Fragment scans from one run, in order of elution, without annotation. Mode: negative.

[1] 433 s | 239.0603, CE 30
VERY STRONG (70-100%)	223.0289
WEAK (0-10%)	91.0224,224.0295

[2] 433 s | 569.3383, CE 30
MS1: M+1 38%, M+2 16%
VERY STRONG (70-100%)	392.2374
STRONG (30-70%)	391.2350,393.2350
WEAK (0-10%)	394.2381,506.3260,507.3224,524.3371,525.3301

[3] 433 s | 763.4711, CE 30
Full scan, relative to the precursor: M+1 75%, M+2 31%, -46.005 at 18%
VERY STRONG (70-100%)	116.9289
STRONG (30-70%)	202.1005,627.5228
MEDIUM (10-30%)	269.2507
WEAK (0-10%)	117.9291,255.2323,584.3036,585.2967,628.5264,630.5268

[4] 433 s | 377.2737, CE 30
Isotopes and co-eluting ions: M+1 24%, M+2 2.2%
VERY STRONG (70-100%)	52.0025,137.3654,179.7726,199.6299,211.1288,284.9388,373.4671

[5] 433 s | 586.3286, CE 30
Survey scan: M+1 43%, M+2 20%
VERY STRONG (70-100%)	61.9885
MEDIUM (10-30%)	80.9654,159.0861,255.2325,541.2505
WEAK (0-10%)	116.9288,385.9529,419.0537,504.4771,567.2972

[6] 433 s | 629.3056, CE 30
VERY STRONG (70-100%)	583.2993
STRONG (30-70%)	461.0989
MEDIUM (10-30%)	584.3000
WEAK (0-10%)	295.2661,409.2039,425.1997,462.0982,575.1888,582.5517,583.1781

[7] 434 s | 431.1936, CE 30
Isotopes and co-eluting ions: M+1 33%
VERY STRONG (70-100%)	431.1942
MEDIUM (10-30%)	162.9170,177.9034,178.9112,413.1837
WEAK (0-10%)	100.9340,103.1387,148.9633,168.8955,205.9342

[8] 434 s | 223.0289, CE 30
VERY STRONG (70-100%)	223.0289
WEAK (0-10%)	222.9534,222.9715,223.0747,223.0864

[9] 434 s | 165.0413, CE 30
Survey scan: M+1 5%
VERY STRONG (70-100%)	149.0101
STRONG (30-70%)	165.0414
WEAK (0-10%)	74.9910,150.0106

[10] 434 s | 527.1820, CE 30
VERY STRONG (70-100%)	391.2354
MEDIUM (10-30%)	116.9289,392.2371
WEAK (0-10%)	391.1691,393.2357,394.2386,433.2705,463.2772,465.2571,481.2890

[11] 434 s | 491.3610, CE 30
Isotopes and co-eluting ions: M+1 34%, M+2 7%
VERY STRONG (70-100%)	433.2643
MEDIUM (10-30%)	434.2662

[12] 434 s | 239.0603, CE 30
VERY STRONG (70-100%)	223.0290
STRONG (30-70%)	224.0294
WEAK (0-10%)	91.0224,225.0265

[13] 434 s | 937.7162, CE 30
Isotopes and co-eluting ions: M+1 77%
VERY STRONG (70-100%)	116.9289
STRONG (30-70%)	541.2099
MEDIUM (10-30%)	100.9341,279.2339,526.1865,540.2030
WEAK (0-10%)	542.2125,612.2234,627.2530,749.4583

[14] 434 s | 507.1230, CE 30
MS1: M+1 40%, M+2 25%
VERY STRONG (70-100%)	461.1006
MEDIUM (10-30%)	223.0296,328.9964,462.1030,468.1529
WEAK (0-10%)	171.1889

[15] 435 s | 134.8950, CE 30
VERY STRONG (70-100%)	134.8951
WEAK (0-10%)	134.8664,134.9167,134.9218,134.9397

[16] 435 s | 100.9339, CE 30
VERY STRONG (70-100%)	100.9339
WEAK (0-10%)	71.0912,73.0296

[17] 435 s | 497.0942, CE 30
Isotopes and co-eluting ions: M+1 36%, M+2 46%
VERY STRONG (70-100%)	100.9340
STRONG (30-70%)	103.9406,371.7376

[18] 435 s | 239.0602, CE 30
VERY STRONG (70-100%)	223.0290
STRONG (30-70%)	224.0296
WEAK (0-10%)	91.0223,225.0264

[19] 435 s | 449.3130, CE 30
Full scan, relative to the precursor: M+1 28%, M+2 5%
VERY STRONG (70-100%)	391.2174
MEDIUM (10-30%)	271.0325,392.2200,405.2338
WEAK (0-10%)	269.0361,270.0364,353.3447,391.1498,391.2839,419.2493

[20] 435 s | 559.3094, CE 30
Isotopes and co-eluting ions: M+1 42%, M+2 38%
VERY STRONG (70-100%)	559.3108
STRONG (30-70%)	227.2024,391.2369
WEAK (0-10%)	151.8376,271.0632,407.1964,423.1818,442.7740

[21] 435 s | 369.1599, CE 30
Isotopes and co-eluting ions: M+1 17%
VERY STRONG (70-100%)	168.9899,323.3329
MEDIUM (10-30%)	60.9661

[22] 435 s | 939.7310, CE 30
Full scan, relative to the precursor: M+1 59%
VERY STRONG (70-100%)	116.9289
MEDIUM (10-30%)	117.9295,279.2334,543.2112
WEAK (0-10%)	99.9261,253.2193,527.1923,528.1893,541.2040,542.2093

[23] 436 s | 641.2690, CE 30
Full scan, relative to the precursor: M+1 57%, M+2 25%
VERY STRONG (70-100%)	116.9289
STRONG (30-70%)	463.2744
MEDIUM (10-30%)	505.3219
WEAK (0-10%)	99.9264,117.9294,470.2153,471.2112,506.3261,507.3214,508.3244

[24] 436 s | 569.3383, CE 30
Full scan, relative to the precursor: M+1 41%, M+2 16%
VERY STRONG (70-100%)	392.2373,393.2348
STRONG (30-70%)	391.2354
WEAK (0-10%)	394.2377,506.3226,507.3254,524.3353,525.3315

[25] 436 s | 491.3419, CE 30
VERY STRONG (70-100%)	433.2646
MEDIUM (10-30%)	434.2670

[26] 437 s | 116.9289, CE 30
VERY STRONG (70-100%)	116.9290
WEAK (0-10%)	99.9262

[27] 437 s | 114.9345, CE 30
VERY STRONG (70-100%)	114.9345
WEAK (0-10%)	97.9316

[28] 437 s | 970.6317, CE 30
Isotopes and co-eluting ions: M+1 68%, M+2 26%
VERY STRONG (70-100%)	116.9290
WEAK (0-10%)	117.9291

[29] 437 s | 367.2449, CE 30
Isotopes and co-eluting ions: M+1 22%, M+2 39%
VERY STRONG (70-100%)	87.9406,116.0372,174.1176,175.8168

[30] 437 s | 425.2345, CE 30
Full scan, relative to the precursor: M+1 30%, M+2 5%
VERY STRONG (70-100%)	425.2390
STRONG (30-70%)	274.0854
MEDIUM (10-30%)	289.1088
WEAK (0-10%)	245.0856,275.0897,328.1693,356.1671,368.2417,381.2125,410.2154

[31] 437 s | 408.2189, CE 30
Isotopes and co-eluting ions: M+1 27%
VERY STRONG (70-100%)	408.2198
MEDIUM (10-30%)	272.0945,273.0771,391.2352
WEAK (0-10%)	274.0857,284.1436,311.1570,312.1376,339.1487,381.2102

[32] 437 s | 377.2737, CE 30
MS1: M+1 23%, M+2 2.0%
VERY STRONG (70-100%)	125.9076,176.8698,186.2318,366.3705
STRONG (30-70%)	50.9629,270.2205

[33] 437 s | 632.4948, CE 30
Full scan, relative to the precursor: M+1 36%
VERY STRONG (70-100%)	632.4943
WEAK (0-10%)	96.9604,227.2026,364.2536,406.2655,461.1004,462.1000,463.0988,464.0988,586.3009

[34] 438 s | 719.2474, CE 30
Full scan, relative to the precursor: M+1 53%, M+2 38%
VERY STRONG (70-100%)	116.9289
MEDIUM (10-30%)	253.2177
WEAK (0-10%)	78.9592,117.9291,255.2335,281.2502,583.3030,616.4615,628.5225,673.5685

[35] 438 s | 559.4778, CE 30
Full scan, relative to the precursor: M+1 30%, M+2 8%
VERY STRONG (70-100%)	227.2023
WEAK (0-10%)	228.2059,391.2358

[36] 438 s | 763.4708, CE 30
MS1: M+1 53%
VERY STRONG (70-100%)	116.9289
STRONG (30-70%)	202.1005
MEDIUM (10-30%)	627.5221
WEAK (0-10%)	149.0618,255.2336,269.2489,283.2654,554.5193,585.3010,630.5265

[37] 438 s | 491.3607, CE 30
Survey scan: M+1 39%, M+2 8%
VERY STRONG (70-100%)	433.2646
MEDIUM (10-30%)	434.2661

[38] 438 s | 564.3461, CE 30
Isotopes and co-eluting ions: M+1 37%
VERY STRONG (70-100%)	564.3461
WEAK (0-10%)	109.0784,175.1168,324.2560

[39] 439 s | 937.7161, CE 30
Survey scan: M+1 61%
VERY STRONG (70-100%)	116.9289,455.3542
STRONG (30-70%)	541.2104
MEDIUM (10-30%)	279.2339,526.1866
WEAK (0-10%)	100.9340,456.3572,540.2019,612.2238,613.2291

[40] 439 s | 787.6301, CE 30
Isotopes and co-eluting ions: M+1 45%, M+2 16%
VERY STRONG (70-100%)	455.3542
MEDIUM (10-30%)	456.3580
WEAK (0-10%)	116.9289,281.2488,295.2656

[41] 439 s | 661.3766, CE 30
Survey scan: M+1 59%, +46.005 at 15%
VERY STRONG (70-100%)	661.3770
MEDIUM (10-30%)	511.1694
WEAK (0-10%)	116.9289,152.9967,241.2174,255.2345,269.2492,512.1733,529.1803,539.3381

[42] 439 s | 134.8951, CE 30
VERY STRONG (70-100%)	134.8951
WEAK (0-10%)	134.8665,134.9166,134.9218,134.9394

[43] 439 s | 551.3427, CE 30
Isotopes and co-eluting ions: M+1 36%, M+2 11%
VERY STRONG (70-100%)	455.3547
MEDIUM (10-30%)	456.3578
WEAK (0-10%)	227.2014,391.2345,409.2019,419.2692,455.4381,493.2303

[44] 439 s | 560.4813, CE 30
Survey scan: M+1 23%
VERY STRONG (70-100%)	227.2023
STRONG (30-70%)	228.2058
WEAK (0-10%)	383.1207

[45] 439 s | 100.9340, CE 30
VERY STRONG (70-100%)	100.9339
WEAK (0-10%)	69.0260,73.0296,88.9421

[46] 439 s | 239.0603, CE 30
VERY STRONG (70-100%)	223.0289
WEAK (0-10%)	91.0224,224.0295

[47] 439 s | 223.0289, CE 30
VERY STRONG (70-100%)	223.0290
WEAK (0-10%)	69.9466

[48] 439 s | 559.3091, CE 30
VERY STRONG (70-100%)	227.2023
WEAK (0-10%)	228.2055,391.2356,559.3068

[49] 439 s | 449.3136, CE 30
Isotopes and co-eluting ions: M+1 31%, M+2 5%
VERY STRONG (70-100%)	391.2170
MEDIUM (10-30%)	84.0456,227.0951,269.0368,271.0334,407.1649

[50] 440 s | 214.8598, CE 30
VERY STRONG (70-100%)	197.8572,214.8601
MEDIUM (10-30%)	114.9344,116.9287
WEAK (0-10%)	134.0074

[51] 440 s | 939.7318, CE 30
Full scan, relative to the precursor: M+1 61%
VERY STRONG (70-100%)	116.9290
MEDIUM (10-30%)	117.9290,455.3546,456.3583,542.2122,543.2098
WEAK (0-10%)	114.9352,279.2334,281.2526,649.7422

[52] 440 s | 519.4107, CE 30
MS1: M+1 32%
VERY STRONG (70-100%)	519.4105
WEAK (0-10%)	96.9607,341.0750,383.1222

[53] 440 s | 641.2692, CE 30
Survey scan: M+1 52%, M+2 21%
VERY STRONG (70-100%)	116.9289
MEDIUM (10-30%)	463.2751,505.3225
WEAK (0-10%)	99.9264,117.9290,470.2185,471.2132,506.3235,508.3231,611.3791

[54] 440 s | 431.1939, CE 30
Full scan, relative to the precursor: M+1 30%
VERY STRONG (70-100%)	431.1940
MEDIUM (10-30%)	162.9166,178.9114,413.1814
WEAK (0-10%)	54.9051,100.9342,160.9009,177.9038

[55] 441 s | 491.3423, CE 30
VERY STRONG (70-100%)	433.2646
MEDIUM (10-30%)	434.2664

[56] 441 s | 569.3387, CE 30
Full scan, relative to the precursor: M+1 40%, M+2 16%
VERY STRONG (70-100%)	392.2375,393.2353
STRONG (30-70%)	391.2352
WEAK (0-10%)	394.2342,506.3242,507.3225,524.3343,525.3364

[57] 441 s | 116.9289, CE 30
VERY STRONG (70-100%)	116.9290
WEAK (0-10%)	99.9262

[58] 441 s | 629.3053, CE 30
VERY STRONG (70-100%)	583.2998
STRONG (30-70%)	461.0991
MEDIUM (10-30%)	462.0992,584.3007
WEAK (0-10%)	409.2037,425.2012,575.1861,582.5526

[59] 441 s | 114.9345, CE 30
VERY STRONG (70-100%)	114.9345
WEAK (0-10%)	97.9317

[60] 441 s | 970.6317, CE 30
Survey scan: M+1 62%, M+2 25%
VERY STRONG (70-100%)	116.9289
WEAK (0-10%)	117.9290

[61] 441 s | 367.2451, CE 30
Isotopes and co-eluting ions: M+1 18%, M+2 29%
VERY STRONG (70-100%)	71.0315,280.6904

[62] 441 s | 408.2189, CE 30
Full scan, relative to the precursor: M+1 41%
VERY STRONG (70-100%)	408.2216
STRONG (30-70%)	273.0772
MEDIUM (10-30%)	272.0947,284.1425,312.1375,391.2351
WEAK (0-10%)	271.0612,273.0428,311.1579,340.1317

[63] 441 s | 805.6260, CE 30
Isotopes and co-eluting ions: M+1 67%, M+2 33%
VERY STRONG (70-100%)	627.5231
MEDIUM (10-30%)	281.2495,628.5263
WEAK (0-10%)	255.2336,256.2368,282.2527,283.2642,503.0590,759.6217

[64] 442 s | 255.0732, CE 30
VERY STRONG (70-100%)	100.9315,123.4596

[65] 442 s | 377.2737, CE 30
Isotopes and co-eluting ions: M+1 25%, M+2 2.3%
VERY STRONG (70-100%)	65.8967,143.8963,253.2052,352.0761

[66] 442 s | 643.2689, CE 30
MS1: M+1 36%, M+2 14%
VERY STRONG (70-100%)	511.1693
STRONG (30-70%)	116.9289
MEDIUM (10-30%)	117.9290,464.2798,506.3225,512.1707
WEAK (0-10%)	118.9277,463.2774,465.2758,507.3212

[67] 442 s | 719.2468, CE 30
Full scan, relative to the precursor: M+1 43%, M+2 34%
VERY STRONG (70-100%)	116.9289
MEDIUM (10-30%)	253.2187
WEAK (0-10%)	117.9293,255.2342,281.2484,541.2538,583.3036,628.5266,655.5514,673.5626

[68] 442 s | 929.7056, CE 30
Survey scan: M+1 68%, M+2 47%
VERY STRONG (70-100%)	116.9290
WEAK (0-10%)	96.9602,99.9261,114.9343,117.9292,255.2330,480.4460,557.4300,645.5319

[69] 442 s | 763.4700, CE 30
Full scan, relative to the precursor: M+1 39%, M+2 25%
VERY STRONG (70-100%)	116.9289
STRONG (30-70%)	202.1005
MEDIUM (10-30%)	627.5231
WEAK (0-10%)	117.9291,149.0613,255.2338,269.2494,585.3005,628.5255,630.5263

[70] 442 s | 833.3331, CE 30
VERY STRONG (70-100%)	281.2495
STRONG (30-70%)	116.9290,283.2650
MEDIUM (10-30%)	282.2528
WEAK (0-10%)	117.9289,168.0435,284.2678,508.3403,772.6418,773.6473

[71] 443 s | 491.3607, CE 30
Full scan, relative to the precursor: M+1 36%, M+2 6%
VERY STRONG (70-100%)	433.2647
MEDIUM (10-30%)	434.2666

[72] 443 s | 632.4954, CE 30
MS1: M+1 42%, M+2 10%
VERY STRONG (70-100%)	632.4949
WEAK (0-10%)	255.2339,283.2666,462.0982,463.0981,464.0976,473.5330,482.0073,586.3000,587.3063

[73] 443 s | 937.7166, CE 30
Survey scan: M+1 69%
VERY STRONG (70-100%)	116.9290
STRONG (30-70%)	541.2109
MEDIUM (10-30%)	100.9342,279.2341,455.3528,526.1874,540.2039,542.2141,605.3868
WEAK (0-10%)	241.2179

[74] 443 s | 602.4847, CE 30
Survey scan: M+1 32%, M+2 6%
VERY STRONG (70-100%)	602.4841
WEAK (0-10%)	66.9441,116.9290,512.1752

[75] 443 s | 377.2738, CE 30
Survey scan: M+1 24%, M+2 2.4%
VERY STRONG (70-100%)	51.3844,97.9101,101.5134,130.3113,210.1890,340.9364

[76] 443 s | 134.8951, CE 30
VERY STRONG (70-100%)	134.8952
WEAK (0-10%)	134.8680,134.9167,134.9219,134.9398

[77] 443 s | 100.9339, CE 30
VERY STRONG (70-100%)	100.9339
WEAK (0-10%)	73.0299

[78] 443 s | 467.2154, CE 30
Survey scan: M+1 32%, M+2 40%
VERY STRONG (70-100%)	467.2170
MEDIUM (10-30%)	409.1380
WEAK (0-10%)	51.9138,383.1547,410.1389,421.0483,421.2054,422.2130,427.1474,451.1864

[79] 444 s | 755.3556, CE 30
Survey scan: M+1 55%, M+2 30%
VERY STRONG (70-100%)	116.9289
STRONG (30-70%)	279.2343,339.3278
MEDIUM (10-30%)	152.9961,340.3329,423.4220,584.2998,585.2986
WEAK (0-10%)	277.2188,586.3001

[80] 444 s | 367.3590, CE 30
VERY STRONG (70-100%)	367.3594
WEAK (0-10%)	147.1580

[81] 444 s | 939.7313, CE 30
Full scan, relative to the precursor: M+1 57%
VERY STRONG (70-100%)	116.9289
MEDIUM (10-30%)	117.9290,279.2336,542.2087,543.2150
WEAK (0-10%)	221.1547,236.1064,281.2520,456.3582,528.1853

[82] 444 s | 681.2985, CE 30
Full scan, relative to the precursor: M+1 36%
VERY STRONG (70-100%)	653.3031,681.2987
STRONG (30-70%)	78.9594
MEDIUM (10-30%)	285.1270,337.3503,383.3539,426.3969,438.3976,447.1363,654.3057

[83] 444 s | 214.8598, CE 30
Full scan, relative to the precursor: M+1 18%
VERY STRONG (70-100%)	197.8572,214.8599
MEDIUM (10-30%)	114.9344,116.9293
WEAK (0-10%)	64.9681,95.0421,134.0075,164.8296,198.8591

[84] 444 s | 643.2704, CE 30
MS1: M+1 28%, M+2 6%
VERY STRONG (70-100%)	511.1694
STRONG (30-70%)	116.9290
MEDIUM (10-30%)	117.9290,464.2769,506.3231,512.1705
WEAK (0-10%)	463.2772,465.2777,507.3239,625.2584

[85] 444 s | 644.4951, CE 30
VERY STRONG (70-100%)	644.4944
MEDIUM (10-30%)	512.1708,627.5222
WEAK (0-10%)	116.9287,117.9293,118.9270,425.1998,441.1931,511.1691,513.1680

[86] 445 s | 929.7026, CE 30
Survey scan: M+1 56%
VERY STRONG (70-100%)	116.9290
WEAK (0-10%)	96.9602,99.9259,114.9343,117.9293,255.2333,480.4453,557.4330,627.2554,645.5300

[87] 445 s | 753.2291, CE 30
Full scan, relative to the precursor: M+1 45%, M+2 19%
VERY STRONG (70-100%)	116.9289,339.3275,584.3016
STRONG (30-70%)	152.9965,583.3012,585.2994
MEDIUM (10-30%)	78.9594,277.2189,698.3898,706.5040

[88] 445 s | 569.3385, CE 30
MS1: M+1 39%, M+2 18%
VERY STRONG (70-100%)	391.2351
MEDIUM (10-30%)	392.2373
WEAK (0-10%)	505.3220,523.3337

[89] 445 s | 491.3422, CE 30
VERY STRONG (70-100%)	433.2646
MEDIUM (10-30%)	434.2663

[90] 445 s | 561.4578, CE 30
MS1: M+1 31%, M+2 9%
VERY STRONG (70-100%)	561.4570
MEDIUM (10-30%)	383.1212
WEAK (0-10%)	65.9450,96.9607,222.9430,345.1629,384.1253,391.2367,425.1990

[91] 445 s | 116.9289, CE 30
VERY STRONG (70-100%)	116.9290
WEAK (0-10%)	99.9262

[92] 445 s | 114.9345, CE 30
VERY STRONG (70-100%)	114.9345
WEAK (0-10%)	97.9317

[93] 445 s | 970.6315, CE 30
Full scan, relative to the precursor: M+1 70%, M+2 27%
VERY STRONG (70-100%)	116.9290
WEAK (0-10%)	114.9346,117.9290

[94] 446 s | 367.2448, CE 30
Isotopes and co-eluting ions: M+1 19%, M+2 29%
VERY STRONG (70-100%)	51.9281,134.8795,191.1861

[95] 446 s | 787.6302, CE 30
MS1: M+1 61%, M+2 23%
VERY STRONG (70-100%)	455.3541
MEDIUM (10-30%)	456.3575
WEAK (0-10%)	116.9288,281.2492,295.2652

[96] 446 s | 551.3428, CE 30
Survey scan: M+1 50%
VERY STRONG (70-100%)	455.3548
MEDIUM (10-30%)	456.3591
WEAK (0-10%)	391.2365,419.2660,456.4342

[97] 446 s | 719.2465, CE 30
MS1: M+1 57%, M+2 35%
VERY STRONG (70-100%)	116.9289
WEAK (0-10%)	99.9259,117.9290,152.9963,241.2176,253.2179,255.2334,628.5253,673.5641

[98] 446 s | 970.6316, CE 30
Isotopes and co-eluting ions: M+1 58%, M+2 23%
VERY STRONG (70-100%)	116.9289
MEDIUM (10-30%)	117.9290

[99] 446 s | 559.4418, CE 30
VERY STRONG (70-100%)	559.4414
WEAK (0-10%)	61.0799,96.9601,227.2019,276.1517,391.2345

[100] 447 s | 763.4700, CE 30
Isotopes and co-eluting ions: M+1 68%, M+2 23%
VERY STRONG (70-100%)	116.9289
STRONG (30-70%)	202.1005
MEDIUM (10-30%)	627.5233
WEAK (0-10%)	99.9260,117.9291,255.2336,269.2489,585.3005,628.5286,630.5248

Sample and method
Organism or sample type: Chryseobacterium timonianum
MS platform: Thermo Orbitrap Exploris 120
Sample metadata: group: psychrophile; method: negative ion mode; strain: isolate C5; treatment: psychrophilic isolate inoculated, 6.5 C for 10 days; material: sterilized milk culture; chromatography: Reversed phase; ACQUITY UPLC HSS T3 (150 x 2.1mm,1.8um)
Study: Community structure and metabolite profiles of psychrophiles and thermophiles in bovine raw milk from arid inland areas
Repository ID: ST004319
